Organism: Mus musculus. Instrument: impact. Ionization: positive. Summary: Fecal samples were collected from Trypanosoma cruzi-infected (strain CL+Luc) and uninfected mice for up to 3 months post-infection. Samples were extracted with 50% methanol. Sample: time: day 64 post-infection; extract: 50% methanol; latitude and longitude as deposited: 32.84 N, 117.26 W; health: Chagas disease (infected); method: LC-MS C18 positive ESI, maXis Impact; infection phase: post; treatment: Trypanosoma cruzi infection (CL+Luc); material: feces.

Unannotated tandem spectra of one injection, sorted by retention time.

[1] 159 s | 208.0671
| m/z | rel. int. |
|---|---|
| 116.053 | 14 |
| 134.063 | 17 |
| 144.048 | 28 |
| 148.043 | 7 |
| 162.058 | 100 |
| 163.061 | 7 |

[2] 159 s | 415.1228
| m/z | rel. int. |
|---|---|
| 162.058 | 100 |
| 163.061 | 11 |
| 190.053 | 19 |
| 208.063 | 47 |
| 209.067 | 5 |

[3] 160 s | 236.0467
| m/z | rel. int. |
|---|---|
| 105.063 | 5 |
| 108.046 | 3 |
| 116.054 | 13 |
| 133.054 | 4 |
| 134.064 | 17 |
| 144.048 | 14 |
| 146.063 | 7 |
| 148.044 | 6 |
| 161.052 | 6 |
| 162.058 | 100 |
| 163.062 | 5 |
| 190.051 | 6 |
| 192.036 | 5 |
| 208.010 | 6 |
| 208.061 | 8 |
| 210.047 | 8 |
| 217.990 | 7 |
| 220.032 | 6 |
| 228.055 | 8 |
| 229.063 | 3 |
| 233.990 | 5 |

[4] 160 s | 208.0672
| m/z | rel. int. |
|---|---|
| 116.053 | 14 |
| 134.063 | 18 |
| 144.048 | 29 |
| 148.043 | 8 |
| 162.058 | 100 |
| 163.061 | 7 |

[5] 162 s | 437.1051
| m/z | rel. int. |
|---|---|
| 162.058 | 25 |
| 163.061 | 4 |
| 190.052 | 3 |
| 208.064 | 6 |
| 230.045 | 100 |
| 231.048 | 12 |
| 264.020 | 6 |
| 282.030 | 13 |

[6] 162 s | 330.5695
| m/z | rel. int. |
|---|---|
| 84.085 | 6 |
| 130.091 | 5 |
| 134.063 | 3 |
| 144.047 | 5 |
| 162.058 | 100 |
| 163.061 | 9 |
| 190.053 | 5 |
| 192.036 | 3 |
| 202.020 | 8 |
| 208.064 | 6 |
| 210.047 | 7 |
| 220.030 | 10 |
| 228.057 | 5 |
| 236.027 | 3 |
| 238.042 | 10 |
| 246.010 | 6 |
| 254.035 | 5 |
| 256.051 | 10 |
| 264.021 | 17 |
| 268.193 | 6 |
| 282.031 | 33 |
| 300.041 | 7 |

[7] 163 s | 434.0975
| m/z | rel. int. |
|---|---|
| 162.058 | 54 |
| 163.061 | 6 |
| 190.052 | 12 |
| 208.063 | 23 |
| 209.066 | 3 |
| 230.045 | 100 |
| 231.048 | 5 |
| 246.009 | 4 |
| 264.020 | 9 |
| 282.030 | 23 |
| 283.033 | 3 |
| 300.042 | 4 |

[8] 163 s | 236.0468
| m/z | rel. int. |
|---|---|
| 89.041 | 4 |
| 107.053 | 4 |
| 116.053 | 15 |
| 134.063 | 10 |
| 144.048 | 21 |
| 146.062 | 6 |
| 148.041 | 7 |
| 162.058 | 100 |
| 163.059 | 17 |
| 190.053 | 7 |
| 192.034 | 4 |
| 202.020 | 7 |
| 205.991 | 7 |
| 208.010 | 6 |
| 209.011 | 4 |
| 210.048 | 15 |
| 217.994 | 6 |
| 218.998 | 5 |
| 220.028 | 12 |
| 226.016 | 7 |
| 228.053 | 8 |
| 233.987 | 6 |

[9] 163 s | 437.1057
| m/z | rel. int. |
|---|---|
| 162.058 | 24 |
| 190.053 | 4 |
| 208.063 | 4 |
| 230.045 | 100 |
| 231.048 | 13 |
| 264.021 | 5 |
| 282.031 | 12 |

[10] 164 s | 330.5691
| m/z | rel. int. |
|---|---|
| 134.063 | 3 |
| 144.047 | 4 |
| 162.058 | 100 |
| 163.061 | 9 |
| 190.054 | 4 |
| 192.037 | 4 |
| 202.021 | 7 |
| 208.063 | 4 |
| 210.046 | 6 |
| 220.031 | 7 |
| 228.057 | 5 |
| 238.041 | 12 |
| 246.010 | 7 |
| 254.036 | 6 |
| 256.051 | 12 |
| 264.020 | 16 |
| 282.031 | 35 |
| 283.035 | 4 |
| 300.041 | 6 |

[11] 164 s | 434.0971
| m/z | rel. int. |
|---|---|
| 162.058 | 62 |
| 163.061 | 6 |
| 190.053 | 13 |
| 208.063 | 25 |
| 209.066 | 3 |
| 230.045 | 100 |
| 231.048 | 4 |
| 246.010 | 4 |
| 264.020 | 11 |
| 282.031 | 25 |
| 283.034 | 3 |
| 300.040 | 3 |

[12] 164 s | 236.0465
| m/z | rel. int. |
|---|---|
| 107.051 | 4 |
| 110.075 | 7 |
| 116.053 | 22 |
| 134.064 | 17 |
| 144.047 | 30 |
| 146.062 | 16 |
| 148.042 | 16 |
| 161.049 | 5 |
| 162.058 | 100 |
| 163.063 | 7 |
| 174.026 | 5 |
| 190.022 | 7 |
| 190.050 | 5 |
| 192.036 | 6 |
| 202.019 | 7 |
| 208.007 | 12 |
| 210.042 | 5 |
| 217.993 | 11 |
| 220.033 | 11 |
| 226.020 | 6 |
| 228.054 | 6 |
| 233.989 | 7 |

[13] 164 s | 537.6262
| m/z | rel. int. |
|---|---|
| 162.058 | 100 |
| 163.060 | 11 |
| 190.052 | 29 |
| 191.058 | 4 |
| 208.063 | 51 |
| 209.065 | 5 |
| 236.043 | 4 |
| 246.010 | 6 |
| 264.020 | 15 |
| 265.021 | 3 |
| 282.030 | 41 |
| 283.034 | 6 |
| 300.040 | 8 |
| 328.037 | 5 |
| 453.062 | 59 |
| 454.065 | 17 |
| 471.072 | 24 |
| 472.073 | 6 |

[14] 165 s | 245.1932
| m/z | rel. int. |
|---|---|
| 86.101 | 26 |
| 116.054 | 5 |
| 134.063 | 8 |
| 144.048 | 15 |
| 146.065 | 5 |
| 162.058 | 100 |
| 163.062 | 6 |
| 174.026 | 6 |
| 192.037 | 8 |
| 202.020 | 8 |
| 208.030 | 5 |
| 210.047 | 15 |
| 218.016 | 5 |
| 220.030 | 12 |
| 228.056 | 11 |
| 236.026 | 11 |
| 238.041 | 20 |

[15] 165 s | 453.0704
| m/z | rel. int. |
|---|---|
| 86.100 | 65 |
| 110.075 | 27 |
| 116.074 | 11 |
| 129.106 | 19 |
| 132.107 | 11 |
| 156.081 | 15 |
| 162.058 | 88 |
| 190.053 | 18 |
| 208.065 | 29 |
| 225.099 | 11 |
| 231.111 | 12 |
| 238.039 | 10 |
| 245.188 | 100 |
| 246.011 | 14 |
| 246.191 | 19 |
| 256.053 | 10 |
| 264.020 | 30 |
| 282.030 | 78 |
| 283.037 | 14 |
| 300.038 | 16 |
| 334.153 | 15 |
| 453.065 | 12 |

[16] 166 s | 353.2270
| m/z | rel. int. |
|---|---|
| 84.086 | 15 |
| 107.054 | 17 |
| 110.076 | 21 |
| 122.074 | 49 |
| 128.073 | 12 |
| 130.090 | 25 |
| 146.063 | 7 |
| 153.106 | 9 |
| 162.060 | 45 |
| 165.106 | 100 |
| 187.151 | 10 |
| 207.113 | 10 |
| 247.108 | 8 |
| 248.177 | 32 |
| 249.164 | 10 |
| 282.031 | 12 |
| 290.187 | 12 |
| 291.137 | 16 |
| 294.182 | 15 |
| 308.202 | 7 |
| 336.195 | 85 |
| 337.191 | 9 |

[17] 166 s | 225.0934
| m/z | rel. int. |
|---|---|
| 116.054 | 10 |
| 119.060 | 9 |
| 133.081 | 36 |
| 134.064 | 8 |
| 134.086 | 7 |
| 136.082 | 4 |
| 137.076 | 5 |
| 144.047 | 20 |
| 147.060 | 4 |
| 161.075 | 6 |
| 162.058 | 100 |
| 174.027 | 7 |
| 179.084 | 15 |
| 183.026 | 5 |
| 192.036 | 11 |
| 202.023 | 10 |
| 207.081 | 20 |
| 208.029 | 5 |
| 210.046 | 13 |
| 218.017 | 5 |
| 220.032 | 8 |
| 223.186 | 4 |

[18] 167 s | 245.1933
| m/z | rel. int. |
|---|---|
| 69.074 | 8 |
| 84.085 | 13 |
| 86.101 | 100 |
| 102.094 | 7 |
| 112.117 | 5 |
| 116.053 | 8 |
| 132.106 | 7 |
| 134.064 | 8 |
| 144.048 | 12 |
| 146.063 | 4 |
| 155.121 | 12 |
| 162.059 | 61 |
| 174.027 | 6 |
| 188.037 | 6 |
| 192.035 | 9 |
| 202.019 | 15 |
| 209.100 | 11 |
| 210.045 | 7 |
| 218.016 | 7 |
| 220.033 | 10 |
| 228.056 | 8 |
| 238.042 | 12 |

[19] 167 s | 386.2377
| m/z | rel. int. |
|---|---|
| 83.064 | 6 |
| 84.083 | 5 |
| 95.064 | 10 |
| 110.075 | 100 |
| 111.078 | 8 |
| 112.090 | 7 |
| 116.074 | 5 |
| 129.105 | 4 |
| 136.079 | 8 |
| 152.075 | 4 |
| 156.080 | 70 |
| 157.085 | 5 |
| 162.058 | 9 |
| 170.064 | 5 |
| 188.076 | 3 |
| 229.156 | 4 |
| 322.220 | 4 |
| 325.213 | 6 |
| 340.226 | 90 |
| 341.226 | 17 |
| 342.240 | 11 |
| 384.208 | 6 |

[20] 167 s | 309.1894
| m/z | rel. int. |
|---|---|
| 84.086 | 4 |
| 98.064 | 14 |
| 100.080 | 4 |
| 107.053 | 70 |
| 108.057 | 4 |
| 110.074 | 6 |
| 116.075 | 19 |
| 121.069 | 3 |
| 126.095 | 17 |
| 133.079 | 5 |
| 137.108 | 7 |
| 144.106 | 6 |
| 149.062 | 7 |
| 151.091 | 7 |
| 162.058 | 7 |
| 186.115 | 4 |
| 197.098 | 3 |
| 206.121 | 100 |
| 207.123 | 15 |
| 266.188 | 5 |
| 292.157 | 66 |
| 293.159 | 9 |

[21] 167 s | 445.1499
| m/z | rel. int. |
|---|---|
| 86.100 | 15 |
| 110.074 | 10 |
| 132.104 | 10 |
| 142.090 | 14 |
| 156.079 | 9 |
| 159.063 | 15 |
| 159.080 | 11 |
| 162.058 | 25 |
| 173.094 | 11 |
| 175.058 | 17 |
| 177.070 | 11 |
| 184.100 | 23 |
| 187.074 | 11 |
| 199.183 | 10 |
| 243.120 | 9 |
| 245.097 | 10 |
| 247.112 | 11 |
| 261.130 | 22 |
| 262.128 | 9 |
| 347.165 | 100 |
| 348.169 | 20 |
| 442.275 | 13 |

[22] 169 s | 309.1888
| m/z | rel. int. |
|---|---|
| 84.086 | 5 |
| 98.064 | 10 |
| 107.053 | 87 |
| 110.075 | 7 |
| 116.073 | 19 |
| 120.084 | 5 |
| 121.069 | 7 |
| 126.095 | 22 |
| 129.105 | 5 |
| 133.078 | 6 |
| 137.112 | 4 |
| 146.064 | 5 |
| 149.063 | 12 |
| 151.091 | 7 |
| 162.059 | 8 |
| 186.115 | 5 |
| 206.120 | 100 |
| 207.122 | 11 |
| 264.205 | 4 |
| 292.156 | 82 |
| 293.155 | 9 |
| 309.189 | 8 |

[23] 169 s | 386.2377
| m/z | rel. int. |
|---|---|
| 84.083 | 9 |
| 95.064 | 17 |
| 110.075 | 100 |
| 111.079 | 10 |
| 112.091 | 6 |
| 116.073 | 12 |
| 120.085 | 5 |
| 129.105 | 7 |
| 136.078 | 11 |
| 144.080 | 7 |
| 156.080 | 64 |
| 157.081 | 5 |
| 162.057 | 7 |
| 164.078 | 6 |
| 188.077 | 6 |
| 208.063 | 4 |
| 325.211 | 6 |
| 338.214 | 5 |
| 340.225 | 77 |
| 341.228 | 21 |
| 342.237 | 11 |
| 384.214 | 11 |

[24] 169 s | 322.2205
| m/z | rel. int. |
|---|---|
| 84.086 | 7 |
| 110.073 | 6 |
| 129.105 | 6 |
| 150.117 | 6 |
| 151.126 | 99 |
| 152.129 | 8 |
| 162.059 | 6 |
| 219.188 | 6 |
| 234.199 | 15 |
| 235.183 | 47 |
| 236.185 | 6 |
| 236.214 | 11 |
| 260.125 | 9 |
| 276.209 | 16 |
| 277.131 | 7 |
| 278.135 | 30 |
| 278.224 | 100 |
| 279.226 | 19 |
| 280.204 | 37 |
| 281.208 | 9 |
| 282.033 | 6 |
| 303.131 | 10 |

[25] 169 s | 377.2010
| m/z | rel. int. |
|---|---|
| 74.064 | 8 |
| 84.048 | 13 |
| 86.100 | 11 |
| 99.048 | 11 |
| 117.059 | 34 |
| 120.084 | 7 |
| 124.079 | 6 |
| 130.054 | 34 |
| 136.079 | 11 |
| 154.090 | 13 |
| 162.061 | 6 |
| 170.064 | 6 |
| 170.084 | 10 |
| 182.084 | 12 |
| 188.093 | 13 |
| 190.109 | 13 |
| 200.094 | 24 |
| 202.110 | 7 |
| 218.104 | 100 |
| 228.087 | 8 |
| 233.149 | 7 |
| 234.126 | 18 |

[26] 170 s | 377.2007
| m/z | rel. int. |
|---|---|
| 74.065 | 9 |
| 84.049 | 11 |
| 86.101 | 17 |
| 99.049 | 11 |
| 110.075 | 13 |
| 117.058 | 41 |
| 124.081 | 10 |
| 129.106 | 8 |
| 130.053 | 32 |
| 138.095 | 10 |
| 154.087 | 10 |
| 156.083 | 8 |
| 182.086 | 8 |
| 188.095 | 12 |
| 190.110 | 9 |
| 200.095 | 25 |
| 202.106 | 14 |
| 218.105 | 100 |
| 219.106 | 10 |
| 228.089 | 10 |
| 234.126 | 21 |
| 331.188 | 13 |

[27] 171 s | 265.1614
| m/z | rel. int. |
|---|---|
| 70.070 | 9 |
| 72.085 | 16 |
| 103.059 | 16 |
| 110.074 | 8 |
| 116.074 | 24 |
| 117.038 | 15 |
| 120.084 | 100 |
| 121.087 | 9 |
| 129.107 | 5 |
| 133.081 | 5 |
| 145.032 | 50 |
| 148.044 | 5 |
| 149.063 | 14 |
| 157.042 | 8 |
| 166.090 | 9 |
| 177.061 | 62 |
| 178.062 | 8 |
| 191.085 | 9 |
| 203.048 | 16 |
| 219.081 | 9 |
| 221.059 | 48 |
| 247.074 | 31 |

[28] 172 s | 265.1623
| m/z | rel. int. |
|---|---|
| 70.070 | 6 |
| 72.085 | 16 |
| 84.087 | 3 |
| 103.058 | 12 |
| 110.074 | 5 |
| 116.075 | 19 |
| 120.084 | 100 |
| 121.088 | 8 |
| 133.078 | 5 |
| 145.032 | 11 |
| 148.041 | 3 |
| 149.062 | 4 |
| 166.091 | 10 |
| 175.053 | 4 |
| 177.065 | 30 |
| 178.069 | 3 |
| 191.086 | 4 |
| 203.047 | 13 |
| 219.078 | 6 |
| 221.059 | 39 |
| 247.074 | 21 |

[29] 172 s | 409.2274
| m/z | rel. int. |
|---|---|
| 74.066 | 15 |
| 84.085 | 11 |
| 86.100 | 17 |
| 99.049 | 20 |
| 110.074 | 16 |
| 116.076 | 14 |
| 117.059 | 61 |
| 128.076 | 18 |
| 132.109 | 12 |
| 136.077 | 17 |
| 146.085 | 33 |
| 154.091 | 13 |
| 156.079 | 12 |
| 162.058 | 17 |
| 187.149 | 11 |
| 214.110 | 19 |
| 215.143 | 14 |
| 232.123 | 19 |
| 233.152 | 48 |
| 250.133 | 100 |
| 279.133 | 13 |
| 391.213 | 13 |

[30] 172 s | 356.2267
| m/z | rel. int. |
|---|---|
| 70.067 | 5 |
| 83.064 | 4 |
| 84.068 | 4 |
| 84.085 | 6 |
| 86.100 | 4 |
| 95.065 | 6 |
| 110.075 | 100 |
| 111.078 | 6 |
| 116.075 | 7 |
| 120.085 | 5 |
| 121.069 | 4 |
| 128.075 | 4 |
| 129.106 | 6 |
| 136.080 | 5 |
| 146.065 | 4 |
| 156.080 | 54 |
| 157.081 | 4 |
| 162.057 | 5 |
| 310.217 | 39 |
| 311.213 | 6 |
| 312.227 | 6 |
| 354.209 | 6 |

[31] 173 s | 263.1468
| m/z | rel. int. |
|---|---|
| 70.071 | 5 |
| 72.087 | 6 |
| 84.086 | 3 |
| 103.058 | 12 |
| 110.076 | 5 |
| 116.074 | 25 |
| 120.084 | 100 |
| 121.087 | 10 |
| 129.106 | 4 |
| 161.136 | 4 |
| 177.067 | 7 |
| 203.048 | 4 |
| 221.057 | 11 |
| 247.074 | 5 |

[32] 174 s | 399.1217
| m/z | rel. int. |
|---|---|
| 84.086 | 8 |
| 86.100 | 12 |
| 110.075 | 100 |
| 111.074 | 7 |
| 112.089 | 9 |
| 116.075 | 6 |
| 120.088 | 7 |
| 136.078 | 7 |
| 145.052 | 8 |
| 156.080 | 89 |
| 165.058 | 7 |
| 166.087 | 7 |
| 188.077 | 7 |
| 202.109 | 35 |
| 215.149 | 6 |
| 216.051 | 13 |
| 240.098 | 6 |
| 244.046 | 16 |
| 251.113 | 7 |
| 336.191 | 7 |
| 354.205 | 38 |
| 355.191 | 8 |

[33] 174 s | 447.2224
| m/z | rel. int. |
|---|---|
| 70.070 | 11 |
| 72.086 | 10 |
| 84.085 | 11 |
| 86.101 | 10 |
| 110.074 | 11 |
| 116.074 | 21 |
| 120.083 | 14 |
| 129.106 | 15 |
| 130.091 | 11 |
| 136.078 | 12 |
| 145.033 | 19 |
| 175.044 | 12 |
| 177.058 | 100 |
| 178.067 | 16 |
| 187.084 | 10 |
| 187.113 | 18 |
| 201.121 | 13 |
| 215.105 | 15 |
| 233.154 | 13 |
| 310.083 | 10 |
| 311.095 | 11 |
| 330.164 | 10 |

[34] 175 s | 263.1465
| m/z | rel. int. |
|---|---|
| 70.070 | 9 |
| 72.087 | 4 |
| 84.085 | 3 |
| 103.059 | 11 |
| 107.091 | 3 |
| 110.074 | 6 |
| 116.073 | 23 |
| 119.088 | 3 |
| 120.084 | 100 |
| 121.088 | 4 |
| 129.104 | 4 |
| 130.069 | 3 |
| 146.064 | 5 |
| 161.136 | 8 |

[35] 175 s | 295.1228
| m/z | rel. int. |
|---|---|
| 70.069 | 4 |
| 84.086 | 14 |
| 86.100 | 5 |
| 107.051 | 6 |
| 110.074 | 8 |
| 119.041 | 5 |
| 120.046 | 7 |
| 129.108 | 6 |
| 130.072 | 8 |
| 132.051 | 4 |
| 136.065 | 100 |
| 137.066 | 9 |
| 146.065 | 6 |
| 147.046 | 5 |
| 150.060 | 4 |
| 162.043 | 44 |
| 163.041 | 4 |
| 177.057 | 4 |
| 202.109 | 4 |
| 204.097 | 4 |
| 206.119 | 6 |
| 251.147 | 6 |

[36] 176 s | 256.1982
| m/z | rel. int. |
|---|---|
| 93.074 | 3 |
| 94.071 | 3 |
| 96.085 | 6 |
| 108.085 | 6 |
| 110.100 | 3 |
| 122.099 | 3 |
| 124.116 | 5 |
| 220.172 | 56 |
| 221.176 | 6 |
| 238.183 | 100 |
| 239.185 | 12 |

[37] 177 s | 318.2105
| m/z | rel. int. |
|---|---|
| 72.086 | 12 |
| 81.074 | 3 |
| 84.086 | 8 |
| 86.101 | 8 |
| 102.095 | 42 |
| 110.076 | 5 |
| 114.095 | 15 |
| 115.044 | 5 |
| 116.075 | 5 |
| 123.121 | 15 |
| 129.106 | 6 |
| 150.096 | 3 |
| 159.116 | 100 |
| 160.120 | 7 |
| 170.063 | 7 |
| 173.131 | 3 |
| 187.110 | 4 |
| 239.151 | 3 |
| 259.123 | 5 |
| 277.130 | 11 |
| 302.126 | 3 |
| 316.214 | 8 |

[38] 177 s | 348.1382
| m/z | rel. int. |
|---|---|
| 84.085 | 4 |
| 86.101 | 5 |
| 105.061 | 10 |
| 110.076 | 3 |
| 129.106 | 6 |
| 132.047 | 50 |
| 133.052 | 6 |
| 146.064 | 4 |
| 170.084 | 4 |
| 176.072 | 7 |
| 211.092 | 5 |
| 216.116 | 6 |
| 244.110 | 39 |
| 245.114 | 7 |
| 248.143 | 13 |
| 249.122 | 4 |
| 313.095 | 5 |
| 329.113 | 9 |
| 330.121 | 100 |
| 331.125 | 14 |
| 332.126 | 3 |

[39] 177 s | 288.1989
| m/z | rel. int. |
|---|---|
| 72.086 | 34 |
| 84.085 | 6 |
| 86.101 | 18 |
| 129.106 | 100 |
| 130.108 | 6 |
| 132.105 | 5 |
| 143.122 | 3 |
| 157.099 | 5 |
| 170.100 | 7 |
| 211.090 | 3 |
| 216.108 | 3 |

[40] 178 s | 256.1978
| m/z | rel. int. |
|---|---|
| 94.069 | 4 |
| 96.085 | 7 |
| 107.090 | 4 |
| 108.085 | 7 |
| 109.091 | 3 |
| 110.102 | 4 |
| 122.100 | 4 |
| 124.116 | 4 |
| 192.177 | 5 |
| 198.152 | 3 |
| 220.173 | 63 |
| 221.175 | 7 |
| 238.183 | 100 |
| 239.186 | 9 |

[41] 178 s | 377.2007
| m/z | rel. int. |
|---|---|
| 74.066 | 13 |
| 84.049 | 6 |
| 86.101 | 5 |
| 99.048 | 15 |
| 100.082 | 4 |
| 110.075 | 4 |
| 116.073 | 6 |
| 117.058 | 40 |
| 130.053 | 13 |
| 136.079 | 5 |
| 154.089 | 6 |
| 170.085 | 5 |
| 182.083 | 5 |
| 188.094 | 10 |
| 190.110 | 9 |
| 200.095 | 23 |
| 202.110 | 14 |
| 218.105 | 100 |
| 219.110 | 8 |
| 228.090 | 9 |
| 313.177 | 5 |
| 359.182 | 5 |

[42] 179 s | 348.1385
| m/z | rel. int. |
|---|---|
| 84.085 | 5 |
| 105.061 | 9 |
| 110.077 | 5 |
| 132.048 | 58 |
| 133.052 | 6 |
| 146.064 | 6 |
| 170.084 | 5 |
| 176.076 | 7 |
| 188.095 | 5 |
| 211.087 | 11 |
| 216.115 | 6 |
| 239.083 | 5 |
| 244.110 | 42 |
| 248.142 | 10 |
| 283.109 | 5 |
| 293.094 | 5 |
| 301.120 | 5 |
| 311.104 | 9 |
| 313.096 | 7 |
| 329.115 | 12 |
| 330.121 | 100 |
| 331.123 | 14 |

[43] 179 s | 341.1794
| m/z | rel. int. |
|---|---|
| 86.101 | 10 |
| 102.060 | 4 |
| 108.048 | 100 |
| 109.054 | 7 |
| 110.074 | 6 |
| 112.079 | 4 |
| 120.048 | 5 |
| 122.063 | 35 |
| 123.066 | 4 |
| 124.043 | 4 |
| 126.058 | 65 |
| 130.090 | 7 |
| 138.058 | 36 |
| 148.043 | 9 |
| 152.072 | 3 |
| 166.053 | 90 |
| 167.056 | 6 |
| 170.121 | 16 |
| 251.143 | 24 |
| 295.168 | 5 |
| 297.147 | 87 |
| 298.149 | 11 |

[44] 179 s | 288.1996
| m/z | rel. int. |
|---|---|
| 72.086 | 37 |
| 84.084 | 7 |
| 86.101 | 20 |
| 110.074 | 9 |
| 112.116 | 6 |
| 122.068 | 5 |
| 129.106 | 100 |
| 130.109 | 7 |
| 130.127 | 9 |
| 132.104 | 7 |
| 146.063 | 8 |
| 157.102 | 7 |
| 166.054 | 6 |
| 168.083 | 12 |
| 170.100 | 50 |
| 180.084 | 11 |
| 182.101 | 6 |
| 187.106 | 5 |
| 198.095 | 5 |
| 214.088 | 5 |
| 216.105 | 17 |
| 226.088 | 5 |

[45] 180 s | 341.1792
| m/z | rel. int. |
|---|---|
| 70.071 | 8 |
| 84.085 | 9 |
| 86.100 | 30 |
| 108.049 | 100 |
| 109.054 | 7 |
| 110.073 | 16 |
| 111.048 | 8 |
| 122.063 | 28 |
| 124.044 | 8 |
| 126.059 | 73 |
| 138.058 | 33 |
| 146.062 | 17 |
| 148.041 | 16 |
| 162.059 | 17 |
| 166.053 | 98 |
| 166.091 | 9 |
| 167.059 | 8 |
| 170.124 | 12 |
| 192.069 | 12 |
| 251.140 | 34 |
| 297.146 | 95 |
| 298.150 | 11 |

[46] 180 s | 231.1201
| m/z | rel. int. |
|---|---|
| 105.074 | 9 |
| 115.057 | 7 |
| 118.069 | 6 |
| 120.083 | 6 |
| 128.053 | 13 |
| 130.069 | 14 |
| 142.069 | 5 |
| 143.076 | 32 |
| 146.063 | 83 |
| 147.068 | 7 |
| 154.070 | 9 |
| 156.085 | 8 |
| 157.092 | 7 |
| 158.100 | 69 |
| 159.104 | 7 |
| 168.083 | 18 |
| 183.095 | 100 |
| 184.009 | 8 |
| 184.098 | 12 |
| 202.020 | 18 |
| 220.030 | 23 |
| 229.106 | 7 |

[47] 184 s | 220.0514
| m/z | rel. int. |
|---|---|
| 91.055 | 5 |
| 107.054 | 5 |
| 118.069 | 5 |
| 120.085 | 5 |
| 128.054 | 32 |
| 129.054 | 5 |
| 130.067 | 21 |
| 132.048 | 17 |
| 146.063 | 100 |
| 147.066 | 8 |
| 148.078 | 5 |
| 162.060 | 8 |
| 184.011 | 18 |
| 186.027 | 5 |
| 202.018 | 23 |

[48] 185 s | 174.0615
| m/z | rel. int. |
|---|---|
| 91.059 | 10 |
| 104.053 | 12 |
| 105.049 | 5 |
| 117.061 | 4 |
| 118.069 | 9 |
| 128.053 | 100 |
| 129.051 | 13 |
| 132.048 | 36 |
| 133.051 | 4 |
| 146.063 | 84 |
| 147.067 | 7 |

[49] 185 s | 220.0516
| m/z | rel. int. |
|---|---|
| 91.059 | 5 |
| 93.075 | 8 |
| 105.051 | 6 |
| 107.053 | 6 |
| 118.054 | 5 |
| 121.069 | 5 |
| 128.052 | 29 |
| 130.069 | 17 |
| 132.048 | 14 |
| 146.063 | 100 |
| 147.069 | 10 |
| 162.057 | 9 |
| 184.013 | 7 |
| 185.013 | 5 |
| 186.028 | 5 |
| 202.020 | 24 |
| 204.036 | 6 |
| 217.993 | 6 |

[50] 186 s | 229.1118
| m/z | rel. int. |
|---|---|
| 72.087 | 4 |
| 84.085 | 5 |
| 115.059 | 5 |
| 120.084 | 5 |
| 128.053 | 21 |
| 132.046 | 6 |
| 146.063 | 100 |
| 156.086 | 4 |
| 158.098 | 4 |
| 174.028 | 4 |
| 181.080 | 4 |
| 182.088 | 4 |
| 183.095 | 14 |
| 184.008 | 9 |
| 184.074 | 4 |
| 186.021 | 8 |
| 202.021 | 18 |
| 204.036 | 7 |
| 209.074 | 4 |
| 220.031 | 34 |
| 221.032 | 4 |
| 222.045 | 11 |

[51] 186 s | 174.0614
| m/z | rel. int. |
|---|---|
| 91.058 | 8 |
| 95.052 | 4 |
| 104.054 | 11 |
| 105.049 | 7 |
| 117.061 | 3 |
| 118.068 | 10 |
| 128.053 | 100 |
| 129.052 | 13 |
| 132.048 | 42 |
| 146.063 | 81 |
| 147.066 | 6 |

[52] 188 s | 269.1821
| m/z | rel. int. |
|---|---|
| 81.075 | 37 |
| 93.074 | 44 |
| 95.090 | 47 |
| 105.074 | 60 |
| 107.089 | 67 |
| 109.105 | 53 |
| 119.089 | 54 |
| 121.105 | 44 |
| 131.088 | 36 |
| 133.105 | 100 |
| 135.084 | 53 |
| 145.105 | 50 |
| 147.119 | 45 |
| 149.136 | 29 |
| 159.120 | 30 |
| 163.151 | 30 |
| 173.135 | 41 |
| 175.114 | 35 |
| 179.109 | 64 |
| 191.146 | 35 |
| 193.126 | 31 |
| 233.158 | 32 |

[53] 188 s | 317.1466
| m/z | rel. int. |
|---|---|
| 84.085 | 10 |
| 95.055 | 6 |
| 100.081 | 7 |
| 107.053 | 6 |
| 123.048 | 100 |
| 130.090 | 15 |
| 135.083 | 6 |
| 137.063 | 19 |
| 147.084 | 6 |
| 149.063 | 38 |
| 151.080 | 7 |
| 158.088 | 11 |
| 158.122 | 13 |
| 160.054 | 12 |
| 161.062 | 11 |
| 163.080 | 25 |
| 175.078 | 95 |
| 176.082 | 19 |
| 189.096 | 6 |
| 193.088 | 7 |
| 215.071 | 7 |
| 299.129 | 11 |

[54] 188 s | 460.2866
| m/z | rel. int. |
|---|---|
| 84.049 | 5 |
| 84.085 | 4 |
| 86.101 | 38 |
| 129.107 | 4 |
| 130.054 | 35 |
| 147.080 | 70 |
| 148.081 | 4 |
| 173.131 | 100 |
| 174.134 | 11 |
| 187.147 | 6 |
| 199.184 | 4 |
| 201.059 | 4 |
| 201.127 | 38 |
| 202.131 | 5 |
| 208.033 | 6 |
| 229.158 | 4 |
| 231.100 | 6 |
| 243.135 | 9 |
| 260.163 | 33 |
| 261.166 | 7 |
| 265.088 | 5 |
| 323.093 | 7 |

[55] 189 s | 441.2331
| m/z | rel. int. |
|---|---|
| 91.059 | 6 |
| 120.085 | 40 |
| 132.084 | 15 |
| 144.085 | 8 |
| 162.095 | 10 |
| 171.082 | 10 |
| 198.094 | 36 |
| 202.089 | 11 |
| 210.116 | 12 |
| 212.132 | 7 |
| 228.105 | 13 |
| 246.114 | 30 |
| 264.126 | 47 |
| 279.175 | 6 |
| 291.173 | 14 |
| 311.178 | 13 |
| 357.182 | 100 |
| 358.186 | 27 |
| 359.193 | 11 |
| 387.195 | 15 |
| 405.203 | 38 |
| 406.206 | 11 |

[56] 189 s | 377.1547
| m/z | rel. int. |
|---|---|
| 172.090 | 18 |
| 198.071 | 3 |
| 200.085 | 7 |
| 216.079 | 11 |
| 243.090 | 100 |
| 244.092 | 13 |
| 359.138 | 5 |

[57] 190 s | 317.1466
| m/z | rel. int. |
|---|---|
| 110.075 | 6 |
| 121.067 | 5 |
| 123.047 | 84 |
| 129.074 | 8 |
| 129.107 | 5 |
| 130.086 | 6 |
| 135.084 | 5 |
| 137.063 | 23 |
| 147.084 | 5 |
| 149.063 | 40 |
| 150.066 | 5 |
| 160.055 | 10 |
| 161.062 | 14 |
| 163.078 | 22 |
| 175.078 | 100 |
| 176.083 | 10 |
| 189.094 | 7 |
| 193.089 | 6 |
| 197.061 | 5 |
| 215.073 | 11 |
| 271.109 | 9 |
| 299.129 | 6 |

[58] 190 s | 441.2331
| m/z | rel. int. |
|---|---|
| 120.084 | 62 |
| 129.105 | 11 |
| 132.084 | 31 |
| 156.079 | 8 |
| 162.094 | 9 |
| 171.085 | 13 |
| 198.094 | 44 |
| 210.114 | 14 |
| 212.129 | 11 |
| 228.103 | 12 |
| 230.119 | 16 |
| 246.113 | 21 |
| 264.125 | 57 |
| 265.128 | 10 |
| 291.171 | 21 |
| 311.176 | 17 |
| 357.183 | 100 |
| 358.186 | 25 |
| 359.196 | 13 |
| 387.194 | 12 |
| 405.204 | 41 |
| 406.205 | 12 |

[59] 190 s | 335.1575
| m/z | rel. int. |
|---|---|
| 84.086 | 4 |
| 105.074 | 6 |
| 120.084 | 5 |
| 123.047 | 77 |
| 124.051 | 5 |
| 129.073 | 5 |
| 129.105 | 4 |
| 137.063 | 10 |
| 147.084 | 5 |
| 149.063 | 37 |
| 150.066 | 6 |
| 151.078 | 5 |
| 160.055 | 10 |
| 161.062 | 8 |
| 163.078 | 32 |
| 175.045 | 4 |
| 175.078 | 100 |
| 176.083 | 12 |
| 189.094 | 6 |
| 193.088 | 9 |
| 207.068 | 6 |
| 299.130 | 12 |

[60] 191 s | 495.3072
| m/z | rel. int. |
|---|---|
| 84.086 | 7 |
| 100.080 | 12 |
| 112.115 | 22 |
| 129.142 | 9 |
| 155.121 | 29 |
| 169.137 | 7 |
| 213.095 | 6 |
| 225.094 | 20 |
| 253.087 | 9 |
| 271.101 | 10 |
| 324.161 | 8 |
| 350.178 | 15 |
| 368.188 | 7 |
| 421.214 | 35 |
| 422.215 | 10 |
| 438.240 | 8 |
| 452.256 | 32 |
| 453.260 | 11 |
| 466.271 | 100 |
| 467.275 | 34 |
| 478.271 | 36 |
| 479.276 | 14 |
